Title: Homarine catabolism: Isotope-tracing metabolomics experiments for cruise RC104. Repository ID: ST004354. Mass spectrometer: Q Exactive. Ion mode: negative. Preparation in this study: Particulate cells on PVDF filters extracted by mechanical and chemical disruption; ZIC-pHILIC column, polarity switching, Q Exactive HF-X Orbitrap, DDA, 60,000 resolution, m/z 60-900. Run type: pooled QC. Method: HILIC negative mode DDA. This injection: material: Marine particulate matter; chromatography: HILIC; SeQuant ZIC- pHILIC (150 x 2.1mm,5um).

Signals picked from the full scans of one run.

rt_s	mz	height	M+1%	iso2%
1169	200.093	1.9e4	-	-
1169	316.901	1.8e4	-	-
1169	112.050	1.5e4	-	-
1169	137.054	1.3e4	-	-
1169	196.062	1.2e4	-	-
1169	204.088	1.2e4	-	-
1170	94.003	4.1e4	-	-
1170	198.078	3.3e4	-	-
1170	92.032	2.4e4	-	-
1170	95.060	2.0e4	-	-
1170	135.019	1.7e4	-	-
1170	115.029	1.4e4	-	-
1170	97.003	1.3e4	-	-
1170	73.016	1.2e4	-	-
1170	199.062	1.2e4	-	-
1171	245.913	2.1e4	-	-
1171	304.886	1.2e4	-	-
1173	262.413	1.8e4	-	-
1174	229.915	1.8e4	-	-
1174	131.081	1.8e4	-	-
1174	117.044	1.7e4	-	-
1174	200.953	1.5e4	-	-
1174	147.055	1.5e4	-	-
1174	143.035	1.3e4	-	-
1174	115.006	1.2e4	-	-
1175	153.029	1.3e4	-	-
1176	121.028	3.3e4	-	-
1176	129.054	2.6e4	-	-
1176	199.170	1.6e4	-	-
1178	92.974	1.6e4	-	-
1178	123.030	1.5e4	-	-
1178	164.065	1.2e4	-	-
1179	61.002	1.7e4	-	-
1179	206.162	1.4e4	-	-
1182	237.124	1.3e4	-	-
1183	210.078	1.8e4	-	-
1184	215.993	1.9e4	-	-
1184	280.905	1.6e4	-	-
1184	297.398	1.5e4	-	-
1184	264.910	1.5e4	-	-
1186	208.949	3.4e4	-	-
1186	76.987	3.4e4	-	-
1186	177.041	1.8e4	-	-
1186	298.903	1.5e4	-	-
1186	180.077	1.5e4	-	-
1186	220.916	1.4e4	-	-
1186	85.003	1.4e4	-	-
1187	211.279	5.3e4	-	-
1187	212.874	5.1e4	-	-
1187	114.018	4.9e4	-	-
1187	84.019	3.7e4	-	-
1187	104.024	3.5e4	-	-
1187	127.050	3.4e4	-	-
1187	117.019	3.0e4	-	-
1187	112.984	2.4e4	-	-
1187	183.067	1.9e4	-	-
1187	84.044	1.8e4	-	-
1187	157.011	1.8e4	-	-
1187	153.029	1.5e4	-	-
1187	137.071	1.4e4	-	-
1187	123.038	1.3e4	-	-
1187	296.897	1.3e4	-	-
1188	148.112	4.5e4	-	-
1188	61.036	3.4e4	-	-
1188	61.014	2.4e4	-	-
1188	158.046	2.1e4	-	-
1188	187.930	1.4e4	-	-
1188	200.057	1.3e4	-	-
1189	212.132	3.4e4	-	-
1189	134.960	3.1e4	-	-
1189	158.955	1.7e4	-	-
1189	97.003	1.5e4	-	-
1190	61.115	9.2e4	-	-
1190	146.024	2.4e4	-	-
1190	194.969	2.0e4	-	-
1190	274.909	1.9e4	-	-
1190	136.978	1.6e4	-	-
1190	147.055	1.5e4	-	-
1192	135.030	3.2e4	-	-
1192	254.912	1.8e4	-	-
1192	94.040	1.4e4	-	-
1192	243.099	1.4e4	-	-
1192	117.091	1.3e4	-	-
1192	158.035	1.3e4	-	-
1192	168.077	1.2e4	-	-
1192	71.012	1.2e4	-	-
1194	61.026	1.6e4	-	-
1194	124.058	1.5e4	-	-
1196	164.046	4.4e4	-	-
1196	188.057	2.2e4	-	-
1196	168.040	1.9e4	-	-
1196	93.044	1.8e4	-	-
1196	125.071	1.6e4	-	-
1196	174.077	1.5e4	-	-
1196	169.051	1.5e4	-	-
1196	73.016	1.4e4	-	-
1196	148.062	1.4e4	-	-
1196	164.065	1.3e4	-	-
1197	187.062	4.1e4	-	-
1197	96.910	3.5e4	-	-
1197	212.017	3.5e4	-	-
1197	200.093	2.0e4	-	-
1197	275.891	1.6e4	-	-
1197	261.913	1.5e4	-	-
1197	92.974	1.5e4	-	-
1197	108.044	1.2e4	-	-
1198	61.036	3.9e4	-	-
1198	211.913	1.5e4	-	-
1198	356.894	1.5e4	-	-
1200	133.031	3.0e4	-	-
1200	72.008	1.6e4	-	-
1200	157.011	1.5e4	-	-
1200	61.006	1.4e4	-	-
1200	288.958	1.3e4	-	-
1201	150.958	5.1e4	-	-
1201	174.973	2.7e4	-	-
1201	151.061	1.9e4	-	-
1201	96.044	1.4e4	-	-
1201	284.267	1.2e4	-	-
1202	61.017	9.5e4	-	-
1202	131.035	7.8e4	-	-
1202	121.028	3.0e4	-	-
1202	248.965	2.3e4	-	-
1202	176.082	2.0e4	-	-
1202	212.122	1.8e4	-	-
1202	274.944	1.5e4	-	-
1202	136.948	1.4e4	-	-
1203	211.279	3.9e4	-	-
1205	264.910	2.1e4	-	-
1205	271.900	2.0e4	-	-
1205	220.916	1.6e4	-	-
1205	210.078	1.3e4	-	-
1206	235.121	1.3e4	-	-
1206	117.091	1.3e4	-	-
1209	200.953	1.5e4	-	-
1209	109.076	1.4e4	-	-
1209	61.014	1.4e4	-	-
1209	106.048	1.2e4	-	-
1210	212.026	1.8e4	-	-
1210	298.903	1.3e4	-	-
1210	600.778	1.3e4	-	-
1210	156.040	1.2e4	-	-
1211	184.062	3.2e4	-	-
1211	162.078	1.9e4	-	-
1211	123.030	1.8e4	-	-
1211	204.088	1.7e4	-	-
1211	143.035	1.6e4	-	-
1211	93.044	1.5e4	-	-
1211	176.057	1.4e4	-	-
1211	153.029	1.3e4	-	-
1211	174.077	1.3e4	-	-
1211	126.018	1.2e4	-	-
1212	61.002	2.0e4	-	-
1212	61.025	1.9e4	-	-
1212	76.997	1.4e4	-	-
1213	208.949	4.5e4	-	-
1213	264.412	1.9e4	-	-
1213	225.089	1.4e4	-	-
1213	97.003	1.3e4	-	-
1215	211.911	4.8e4	-	-
1215	146.054	1.9e4	-	-
1215	125.071	1.8e4	-	-
1215	250.922	1.8e4	-	-
1215	132.019	1.5e4	-	-
1215	169.051	1.4e4	-	-
1215	221.154	1.2e4	-	-
1216	161.046	4.4e4	-	-
1216	98.948	1.6e4	-	-
1218	156.938	1.9e4	-	-
1218	316.901	1.8e4	-	-
1218	203.928	1.6e4	-	-
1219	230.967	3.2e4	-	-
1219	168.077	1.4e4	-	-
1220	61.998	3.2e4	-	-
1220	271.900	1.5e4	-	-
1221	61.115	7.8e4	-	-
1221	157.011	1.8e4	-	-
1221	199.938	1.7e4	-	-
1223	61.004	1.7e4	-	-
1223	314.881	1.6e4	-	-
1223	155.045	1.5e4	-	-
1224	220.916	1.8e4	-	-
1224	227.057	1.5e4	-	-
1224	288.958	1.4e4	-	-
1224	137.054	1.3e4	-	-
1225	261.913	2.3e4	-	-
1225	84.044	1.3e4	-	-
1225	74.988	1.3e4	-	-
1228	121.028	2.8e4	-	-
1228	61.036	2.6e4	-	-
1228	212.123	1.6e4	-	-
1229	194.969	1.8e4	-	-
1229	61.005	1.2e4	-	-
1231	142.962	2.7e4	-	-
1231	263.900	1.3e4	-	-
1231	256.890	1.2e4	-	-
1232	119.035	1.6e4	-	-
1232	176.057	1.3e4	-	-
1232	290.922	1.3e4	-	-
1232	136.939	1.3e4	-	-
1233	262.413	1.9e4	-	-
1233	235.121	1.4e4	-	-
1233	61.010	1.4e4	-	-
1235	212.017	3.3e4	-	-
1235	251.422	1.6e4	-	-
1235	237.124	1.3e4	-	-
1236	121.028	3.7e4	-	-
1236	245.913	2.2e4	-	-
1236	158.046	2.0e4	-	-
1236	257.947	1.7e4	-	-
1236	230.104	1.4e4	-	-
1237	61.115	9.7e4	-	-
1237	211.279	4.7e4	-	-
1237	212.874	4.7e4	-	-
1237	229.915	1.7e4	-	-
1237	117.044	1.4e4	-	-
1237	162.030	1.3e4	-	-
1237	109.003	1.3e4	-	-
1237	127.014	1.3e4	-	-
1238	267.902	1.3e4	-	-
1239	264.943	1.9e4	-	-
1239	166.951	1.5e4	-	-
1239	74.997	1.4e4	-	-
1239	118.003	1.2e4	-	-
1239	61.026	1.2e4	-	-
1241	264.412	1.7e4	-	-
1241	222.914	1.3e4	-	-
1242	172.051	2.0e4	-	-
1242	158.035	2.0e4	-	-
1242	143.035	1.6e4	-	-
1242	108.044	1.6e4	-	-
1242	199.062	1.2e4	-	-
1244	72.992	1.4e4	-	-
1244	179.941	1.3e4	-	-
1244	122.966	1.2e4	-	-
1245	212.236	3.9e4	-	-
1245	212.017	3.3e4	-	-
1246	61.115	8.4e4	-	-
1246	176.082	1.8e4	-	-
1246	157.010	1.6e4	-	-
1246	253.902	1.6e4	-	-
1246	280.905	1.5e4	-	-
1246	61.992	1.4e4	-	-
1246	143.045	1.4e4	-	-
1246	90.964	1.3e4	-	-
1246	340.916	1.2e4	-	-
1247	135.038	1.8e4	-	-
1247	159.030	1.8e4	-	-
1247	269.902	1.7e4	-	-
1247	264.910	1.7e4	-	-
1247	169.051	1.6e4	-	-
1247	96.044	1.6e4	-	-
1247	149.054	1.5e4	-	-
1247	136.978	1.4e4	-	-
1247	83.993	1.3e4	-	-
1248	121.028	3.6e4	-	-
1248	114.985	2.2e4	-	-
1248	250.922	2.0e4	-	-
1248	76.997	1.7e4	-	-
1248	304.886	1.7e4	-	-
1250	168.960	1.8e4	-	-
1250	338.896	1.3e4	-	-
1251	272.924	4.6e4	-	-
1251	176.057	1.5e4	-	-
1251	194.969	1.5e4	-	-
1251	190.061	1.4e4	-	-
1251	96.983	1.2e4	-	-
1252	61.998	2.7e4	-	-
1252	210.078	1.5e4	-	-
1252	117.091	1.3e4	-	-
1252	167.056	1.2e4	-	-
1253	119.024	5.6e4	-	-
1253	215.993	2.1e4	-	-
1253	61.004	1.9e4	-	-
1253	92.974	1.5e4	-	-
1253	168.077	1.4e4	-	-
1253	162.030	1.3e4	-	-
1255	61.115	9.7e4	-	-
1255	211.279	5.0e4	-	-
1255	137.054	1.4e4	-	-
1256	157.011	2.3e4	-	-
1256	266.920	2.0e4	-	-
1256	147.055	1.3e4	-	-
1257	61.036	3.7e4	-	-
1257	232.083	1.7e4	-	-
1257	211.786	1.5e4	-	-
1257	212.361	1.3e4	-	-
1259	71.012	1.3e4	-	-
1259	179.941	1.2e4	-	-
1260	245.913	1.8e4	-	-
1260	93.000	1.3e4	-	-
1261	261.913	3.1e4	-	-
1261	165.041	2.0e4	-	-
1261	114.055	1.5e4	-	-
1262	184.007	1.9e4	-	-
1262	117.091	1.2e4	-	-
1263	211.911	4.4e4	-	-
1263	212.927	1.4e4	-	-
1263	254.912	1.4e4	-	-
1265	108.044	1.8e4	-	-
1266	187.930	1.9e4	-	-
1266	280.905	1.3e4	-	-
1268	121.028	2.9e4	-	-
1268	183.067	2.1e4	-	-
1268	274.944	1.6e4	-	-
1268	274.922	1.4e4	-	-
1268	146.046	1.3e4	-	-
1268	283.880	1.3e4	-	-
1269	111.019	7.3e4	-	-
1269	76.987	4.6e4	-	-
1269	220.944	1.7e4	-	-
1269	96.019	1.4e4	-	-
1270	112.050	1.7e4	-	-
1270	72.008	1.7e4	-	-
1270	123.038	1.6e4	-	-
1270	203.928	1.6e4	-	-
1270	135.035	1.3e4	-	-
1272	212.094	9.7e4	-	-
1272	61.017	8.9e4	-	-
1272	212.131	4.0e4	-	-
1272	262.912	1.4e4	-	-
1272	288.957	1.3e4	-	-
1272	273.925	1.3e4	-	-
1272	83.993	1.3e4	-	-
1272	298.903	1.2e4	-	-
1273	212.874	4.8e4	-	-
1273	121.028	2.9e4	-	-
1273	264.412	1.4e4	-	-
1273	61.005	1.3e4	-	-
1273	105.935	1.2e4	-	-
1274	141.000	7.7e4	-	-
1274	211.279	5.0e4	-	-
1274	141.965	2.7e4	-	-
1274	212.123	1.7e4	-	-
1275	150.958	5.7e4	-	-
1275	212.018	3.6e4	-	-
1275	242.922	2.0e4	-	-
1275	158.046	2.0e4	-	-
1275	227.057	1.6e4	-	-
1275	155.035	1.5e4	-	-
1275	126.018	1.5e4	-	-
1275	80.024	1.5e4	-	-
1275	232.924	1.5e4	-	-
1275	127.014	1.4e4	-	-
1275	151.069	1.3e4	-	-
1276	102.987	1.8e4	-	-
1276	356.894	1.5e4	-	-
1278	262.413	2.0e4	-	-
1279	211.912	3.7e4	-	-
1279	121.028	3.2e4	-	-
1279	179.941	1.5e4	-	-
1279	218.068	1.5e4	-	-
1279	157.010	1.4e4	-	-
1279	199.073	1.2e4	-	-
1281	212.018	3.8e4	-	-
1281	168.040	2.2e4	-	-
1281	288.958	1.9e4	-	-
1281	121.059	1.7e4	-	-
1281	123.691	1.2e4	-	-
1282	61.002	2.2e4	-	-
1282	82.048	1.3e4	-	-
1282	121.003	1.3e4	-	-
1282	255.923	1.3e4	-	-
1283	61.998	3.2e4	-	-
1283	61.002	1.8e4	-	-
1283	280.905	1.3e4	-	-
1284	214.933	2.9e4	-	-
1284	137.071	1.8e4	-	-
1284	211.787	1.6e4	-	-
1284	212.362	1.5e4	-	-
1284	93.027	1.5e4	-	-
1284	274.922	1.4e4	-	-
1285	61.036	4.8e4	-	-
1285	83.032	1.8e4	-	-
1285	232.083	1.5e4	-	-
1285	98.948	1.5e4	-	-
1285	61.004	1.5e4	-	-
1285	172.070	1.4e4	-	-
1287	200.057	1.8e4	-	-
1287	264.910	1.6e4	-	-
1287	152.082	1.3e4	-	-
1287	123.668	1.3e4	-	-
1288	139.050	6.9e4	-	-
1288	161.046	6.6e4	-	-
1288	94.003	5.9e4	-	-
1288	98.035	4.9e4	-	-
1288	135.066	3.4e4	-	-
1288	199.062	2.0e4	-	-
1288	165.041	2.0e4	-	-
1288	124.014	2.0e4	-	-
1288	219.088	1.9e4	-	-
1288	119.035	1.9e4	-	-
1288	207.088	1.9e4	-	-
1288	196.062	1.6e4	-	-
1288	143.045	1.6e4	-	-
1288	139.061	1.4e4	-	-
1288	135.038	1.4e4	-	-
1288	264.412	1.3e4	-	-
1289	131.043	1.3e4	-	-
1291	156.907	2.5e4	-	-
